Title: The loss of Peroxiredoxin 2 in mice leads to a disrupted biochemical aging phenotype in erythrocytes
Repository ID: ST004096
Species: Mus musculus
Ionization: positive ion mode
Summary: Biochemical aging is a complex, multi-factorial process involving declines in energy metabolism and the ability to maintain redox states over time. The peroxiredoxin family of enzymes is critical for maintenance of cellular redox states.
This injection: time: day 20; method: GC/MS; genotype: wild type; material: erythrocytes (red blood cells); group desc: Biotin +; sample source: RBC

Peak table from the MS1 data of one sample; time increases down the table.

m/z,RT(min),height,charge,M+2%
206.4,5.67,9.8e4,-,-
56.2,5.69,1.7e5,-,-
171.2,5.69,8.1e4,1,-
392.0,5.69,7.1e4,-,-
66.2,5.69,6.1e4,-,-
392.2,5.70,9.4e4,-,-
71.0,5.70,7.7e4,-,-
101.1,5.70,8.8e4,-,-
51.1,5.70,6.3e4,-,-
86.0,5.71,7.2e4,-,-
188.1,5.72,9.5e4,-,-
96.0,5.72,6.0e4,-,-
130.2,5.75,1.6e5,-,-
202.2,5.75,1.0e5,1,-
191.1,5.75,8.9e4,-,-
66.0,5.75,7.4e4,-,-
173.7,5.75,6.9e4,-,-
174.3,5.75,1.1e5,-,-
59.0,5.75,7.2e4,-,-
59.3,5.77,9.5e4,-,-
146.2,5.77,1.9e5,-,-
198.2,5.77,8.8e4,-,-
206.2,5.79,7.1e4,-,-
148.1,5.80,1.5e5,-,-
133.0,5.80,1.3e5,-,-
255.1,5.80,1.0e5,-,-
227.1,5.80,8.4e4,-,-
102.8,5.80,8.0e4,-,-
226.3,5.80,6.6e4,-,-
281.2,5.80,1.8e5,-,-
210.1,5.80,9.3e4,-,-
189.2,5.80,8.7e4,-,-
254.7,5.80,8.0e4,-,-
103.1,5.80,6.8e4,-,-
120.0,5.80,6.3e4,-,-
58.2,5.80,6.2e4,-,-
282.1,5.81,1.0e5,-,-
68.5,5.81,6.0e4,-,-
131.2,5.82,9.2e4,-,-
327.2,5.82,9.0e4,-,-
145.1,5.82,7.7e4,-,-
154.1,5.82,9.4e4,-,-
71.4,5.82,7.5e4,-,-
116.0,5.82,6.7e4,-,-
253.2,5.82,1.7e5,1,-
56.1,5.82,1.6e5,-,-
161.2,5.82,1.1e5,1,-
59.2,5.82,8.1e4,-,-
144.2,5.82,6.4e4,-,-
172.4,5.82,6.3e4,-,-
191.0,5.84,1.2e5,-,-
96.2,5.85,6.8e4,-,-
209.1,5.86,1.2e5,-,-
280.8,5.86,6.7e4,-,-
146.8,5.87,2.6e5,-,-
206.2,5.87,8.9e4,-,-
145.5,5.87,7.6e4,-,-
96.2,5.87,7.2e4,-,-
149.1,5.87,8.8e4,-,-
74.6,5.89,1.0e5,-,-
120.0,5.89,8.9e4,-,-
68.7,5.89,8.4e4,-,-
149.2,5.91,6.8e4,-,-
70.1,5.91,7.8e4,-,-
100.2,5.92,6.4e4,-,-
66.2,5.93,6.6e4,-,-
133.2,5.93,6.3e4,-,-
189.2,5.93,7.2e4,-,-
209.1,5.94,1.1e5,-,-
78.0,5.95,7.0e4,-,-
210.1,5.96,1.3e5,1,-
98.1,5.96,2.9e5,-,-
69.0,5.96,1.9e5,-,-
84.2,5.96,1.5e5,-,-
70.1,5.96,1.0e5,-,-
96.1,5.96,9.1e4,-,-
82.0,5.96,8.9e4,-,-
97.3,5.96,7.7e4,-,-
55.2,5.96,6.8e4,-,-
67.9,5.97,6.9e4,-,-
72.2,5.97,1.9e5,-,-
145.8,5.97,1.5e5,-,-
71.2,5.97,1.3e5,-,-
133.1,5.97,1.0e5,-,-
52.0,5.97,6.9e4,-,-
131.1,5.97,1.6e5,-,-
59.1,5.97,1.4e5,-,-
100.1,5.97,1.1e5,-,-
170.1,5.97,1.1e5,-,-
130.0,5.97,9.3e4,-,-
87.0,5.97,8.8e4,-,-
132.0,5.97,8.0e4,-,-
74.1,5.98,2.7e5,-,-
188.2,5.98,2.2e5,-,-
66.0,5.98,1.7e5,-,-
99.1,5.98,1.3e5,-,-
172.1,5.98,1.1e5,-,-
173.2,5.98,1.1e5,-,-
132.2,5.98,9.4e4,-,-
170.5,5.98,6.9e4,-,-
204.3,5.98,6.3e4,-,-
187.7,5.98,1.3e5,-,-
187.1,5.98,6.5e4,-,-
96.0,6.00,8.6e4,-,-
198.2,6.01,1.2e5,1,-
114.2,6.01,7.3e4,-,-
56.2,6.01,6.8e4,-,-
112.3,6.01,6.5e4,-,-
85.9,6.02,6.2e4,-,-
58.2,6.02,6.6e4,-,-
282.2,6.03,6.2e4,-,-
191.1,6.03,1.8e5,-,-
131.1,6.03,7.1e4,-,-
70.1,6.03,7.0e4,-,-
162.9,6.04,8.6e4,-,-
237.2,6.04,8.3e4,-,-
95.1,6.04,7.5e4,-,-
179.3,6.04,7.1e4,-,-
123.1,6.04,6.3e4,-,-
84.2,6.04,9.4e4,-,-
135.1,6.04,8.5e4,-,-
105.1,6.05,9.2e4,-,-
82.3,6.05,7.0e4,-,-
237.0,6.05,7.8e4,-,-
86.2,6.05,1.2e5,-,-
188.0,6.06,9.4e4,-,-
148.1,6.06,9.2e4,-,-
76.3,6.07,1.0e5,-,-
193.1,6.07,6.6e4,-,-
146.3,6.08,7.3e4,-,-
237.2,6.08,7.2e4,-,-
67.2,6.09,9.3e4,-,-
67.0,6.10,8.9e4,-,-
119.2,6.10,6.1e4,-,-
206.6,6.11,1.9e5,-,-
72.0,6.13,1.9e5,-,-
99.2,6.13,1.1e5,-,-
216.3,6.13,1.1e5,-,-
145.9,6.13,6.2e4,-,-
71.1,6.13,8.4e4,-,-
66.3,6.13,6.9e4,-,-
169.4,6.14,7.1e4,-,-
114.1,6.14,7.4e4,-,-
115.1,6.14,1.4e5,-,-
127.8,6.14,1.2e5,-,-
143.1,6.14,9.3e4,-,-
128.4,6.14,9.1e4,-,-
70.3,6.14,8.2e4,-,-
169.0,6.15,9.5e4,-,-
129.1,6.15,9.1e4,-,-
69.4,6.15,7.8e4,-,-
206.6,6.15,1.6e5,-,-
121.4,6.19,1.2e5,-,-
289.4,6.19,1.0e5,-,-
311.1,6.19,2.5e5,-,-
114.0,6.19,1.7e5,-,-
169.7,6.19,1.6e5,-,-
166.4,6.19,1.5e5,-,-
112.2,6.19,1.3e5,-,-
238.4,6.19,1.1e5,-,-
252.6,6.19,8.6e4,-,-
52.1,6.19,8.4e4,-,-
126.4,6.19,8.3e4,-,-
279.3,6.19,8.3e4,-,-
306.0,6.19,7.7e4,-,-
84.3,6.19,7.4e4,-,-
197.0,6.19,3.0e5,-,-
145.0,6.19,3.0e5,-,-
222.2,6.19,2.9e5,-,-
163.1,6.19,2.9e5,-,-
180.1,6.19,2.6e5,-,-
223.1,6.19,2.5e5,-,-
107.0,6.19,2.4e5,-,-
188.2,6.19,2.4e5,-,-
123.0,6.19,2.4e5,-,-
268.2,6.19,2.3e5,-,-
161.1,6.19,2.0e5,-,-
56.1,6.19,1.9e5,-,-
290.7,6.19,1.9e5,-,-
130.1,6.19,1.8e5,-,-
122.2,6.19,1.8e5,-,-
287.1,6.19,1.7e5,-,-
85.1,6.19,1.6e5,-,-
129.1,6.19,1.5e5,-,-
220.2,6.19,1.5e5,-,-
176.1,6.19,1.4e5,-,-
96.0,6.19,1.3e5,-,-
203.3,6.19,1.3e5,-,-
164.1,6.19,1.3e5,-,-
254.1,6.19,1.3e5,-,-
125.9,6.19,1.2e5,-,-
309.2,6.19,1.1e5,-,-
251.9,6.19,1.0e5,-,-
308.4,6.19,1.0e5,-,-
159.1,6.19,9.9e4,-,-
239.1,6.19,9.8e4,-,-
101.2,6.19,9.8e4,-,-
63.2,6.19,9.7e4,-,-
288.9,6.19,9.5e4,-,-
187.2,6.19,8.8e4,-,-
82.2,6.19,8.0e4,-,-
373.2,6.19,7.4e4,-,-
144.2,6.19,7.3e4,-,-
229.0,6.19,6.5e4,-,-
305.2,6.19,6.5e4,-,-
108.2,6.19,6.2e4,-,-
143.2,6.19,6.1e4,-,-
109.0,6.19,6.0e4,-,-
78.1,6.20,2.8e5,-,-
55.1,6.20,2.7e5,-,-
291.5,6.20,2.5e5,-,-
178.0,6.20,2.2e5,-,-
60.1,6.20,2.2e5,-,-
79.1,6.20,2.2e5,1,-
87.1,6.20,2.0e5,-,-
117.9,6.20,2.0e5,-,-
145.6,6.20,1.9e5,-,-
175.1,6.20,1.8e5,-,-
102.1,6.20,1.8e5,-,-
51.2,6.20,1.6e5,-,-
113.1,6.20,1.5e5,-,-
280.1,6.20,1.5e5,-,-
166.0,6.20,1.4e5,-,-
310.2,6.20,1.4e5,-,-
106.0,6.20,1.4e5,-,-
288.0,6.20,1.3e5,-,-
63.0,6.20,1.3e5,-,-
66.1,6.20,1.1e5,-,-
307.7,6.20,1.1e5,-,-
278.7,6.20,1.0e5,-,-
150.0,6.20,1.0e5,-,-
219.3,6.20,9.6e4,-,-
64.3,6.20,8.6e4,-,-
88.1,6.20,8.3e4,-,-
86.1,6.20,8.0e4,-,-
53.1,6.20,8.0e4,-,-
50.3,6.20,6.6e4,-,-
143.0,6.20,6.4e4,-,-
204.5,6.20,2.9e5,-,-
224.5,6.20,2.4e5,-,-
114.4,6.20,1.9e5,-,-
100.8,6.20,8.9e4,-,-
66.9,6.20,8.4e4,-,-
203.0,6.21,6.9e4,-,-
160.1,6.22,2.7e5,-,-
128.1,6.22,1.9e5,-,-
99.0,6.22,1.2e5,-,-
55.3,6.22,8.1e4,-,-
98.1,6.22,7.2e4,-,-
68.3,6.23,7.7e4,-,-
169.6,6.23,1.6e5,-,-
171.2,6.24,7.3e4,-,-
120.1,6.24,7.6e4,-,-
211.1,6.24,6.3e4,-,-
197.1,6.25,1.2e5,-,-
96.4,6.25,1.0e5,-,-
205.3,6.25,6.9e4,-,-
86.1,6.26,6.0e4,-,-
192.1,6.26,8.8e4,-,-
298.7,6.29,7.4e4,-,-
267.2,6.30,6.8e4,-,-
110.1,6.30,7.5e4,-,-
51.2,6.30,7.4e4,-,-
66.0,6.31,7.3e4,-,-
86.3,6.32,6.0e4,-,-
187.5,6.32,6.2e4,-,-
189.2,6.33,2.0e5,-,-
148.1,6.33,1.7e5,-,-
191.1,6.33,1.5e5,-,-
221.1,6.33,1.3e5,-,-
188.2,6.33,1.1e5,-,-
114.1,6.33,8.3e4,-,-
63.2,6.33,6.7e4,-,-
72.3,6.33,1.8e5,-,-
66.1,6.34,1.2e5,-,-
74.5,6.36,1.1e5,-,-
169.2,6.36,1.1e5,-,-
56.1,6.36,1.0e5,-,-
57.1,6.36,7.7e4,-,-
96.1,6.36,6.7e4,-,-
188.0,6.39,7.5e4,-,-
86.1,6.39,7.3e4,-,-
206.6,6.40,1.9e5,-,-
151.0,6.41,1.8e5,-,-
149.1,6.41,1.1e5,-,-
267.2,6.41,9.1e4,-,-
77.9,6.41,7.0e4,-,-
168.0,6.41,6.6e4,-,-
72.1,6.41,2.6e5,-,-
316.2,6.41,2.4e5,1,10
266.1,6.41,1.1e5,-,-
174.2,6.41,8.2e4,-,-
178.2,6.41,7.0e4,-,-
431.1,6.41,6.8e4,-,-
135.1,6.41,6.6e4,-,-
315.0,6.41,6.3e4,-,-
99.9,6.42,8.2e4,-,-
112.3,6.42,1.0e5,-,-
192.1,6.42,8.8e4,-,-
146.4,6.43,1.5e5,-,-
143.1,6.43,2.3e5,-,-
141.2,6.43,1.5e5,-,-
206.1,6.44,1.2e5,-,-
140.6,6.44,9.4e4,-,-
191.1,6.44,9.5e4,-,-
54.4,6.45,8.5e4,-,-
59.1,6.45,8.4e4,-,-
111.1,6.45,1.7e5,-,-
71.2,6.45,8.3e4,-,-
126.1,6.45,7.4e4,-,-
195.1,6.46,2.8e5,-,-
58.1,6.46,2.6e5,-,-
96.1,6.46,2.5e5,-,-
54.0,6.46,2.1e5,-,-
82.0,6.46,2.0e5,-,-
55.2,6.46,1.9e5,-,-
97.2,6.46,1.8e5,-,-
110.4,6.46,1.5e5,-,-
67.2,6.46,1.3e5,-,-
78.1,6.46,8.9e4,-,-
80.1,6.46,8.9e4,-,-
83.1,6.46,8.3e4,-,-
167.0,6.46,7.1e4,-,-
52.2,6.46,6.8e4,-,-
81.0,6.46,6.7e4,-,-
221.7,6.46,6.2e4,-,-
127.1,6.46,6.0e4,-,-
341.1,6.46,2.5e5,1,-
84.1,6.46,2.1e5,-,-
70.0,6.46,2.1e5,-,-
57.1,6.46,1.6e5,-,-
148.1,6.46,1.5e5,-,-
110.0,6.46,9.5e4,-,-
429.3,6.46,9.0e4,1,-
95.0,6.46,8.1e4,-,-
343.1,6.46,8.7e4,-,-
188.2,6.46,8.4e4,-,-
325.2,6.47,8.0e4,-,-
193.1,6.48,7.7e4,-,-
132.9,6.49,7.3e4,-,-
248.4,6.49,9.6e4,1,20
174.1,6.50,2.3e5,1,-
146.8,6.51,2.5e5,-,-
86.1,6.52,1.2e5,-,-
146.4,6.53,1.3e5,-,-
54.1,6.53,8.4e4,-,-
57.0,6.53,8.5e4,-,-
78.1,6.53,6.3e4,-,-
199.2,6.53,6.1e4,-,-
69.1,6.54,2.9e5,-,-
97.1,6.54,2.6e5,-,-
96.1,6.54,2.3e5,-,-
72.1,6.54,2.1e5,-,-
140.1,6.54,1.8e5,-,-
98.1,6.54,1.4e5,-,-
68.1,6.54,1.4e5,-,-
253.1,6.54,1.1e5,-,-
55.1,6.54,1.1e5,-,-
82.1,6.54,1.1e5,-,-
81.2,6.54,1.0e5,-,-
70.1,6.54,1.0e5,-,-
58.1,6.54,9.6e4,-,-
120.1,6.54,9.5e4,-,-
212.2,6.54,8.8e4,-,-
83.1,6.54,8.6e4,-,-
111.2,6.54,8.2e4,-,-
59.1,6.54,7.4e4,-,-
163.2,6.54,7.2e4,-,-
112.1,6.54,6.8e4,-,-
170.2,6.54,6.7e4,-,-
99.8,6.54,6.6e4,-,-
169.5,6.54,6.5e4,-,-
183.3,6.54,6.3e4,-,-
177.0,6.54,1.2e5,1,-
119.4,6.54,7.7e4,-,-
95.0,6.54,6.7e4,-,-
133.1,6.55,9.5e4,-,-
192.1,6.56,8.3e4,-,-
145.1,6.58,6.1e4,-,-
206.4,6.58,1.5e5,-,-
188.3,6.58,9.4e4,-,-
282.2,6.58,7.2e4,-,-
281.1,6.59,1.4e5,-,-
191.1,6.59,1.1e5,-,-
206.0,6.59,1.0e5,-,-
131.2,6.59,8.7e4,-,-
193.1,6.59,8.0e4,-,-
283.2,6.59,6.6e4,-,-
299.1,6.60,7.6e4,-,-
133.0,6.60,6.8e4,-,-
192.2,6.60,6.0e4,-,-
65.9,6.62,8.3e4,-,-
281.1,6.65,1.6e5,-,-
466.1,6.65,1.1e5,1,-
282.1,6.65,8.2e4,-,-
59.0,6.65,6.3e4,-,-
98.1,6.65,2.3e5,1,-
82.1,6.65,8.3e4,-,-
97.2,6.66,6.4e4,-,-
131.0,6.69,7.3e4,-,-
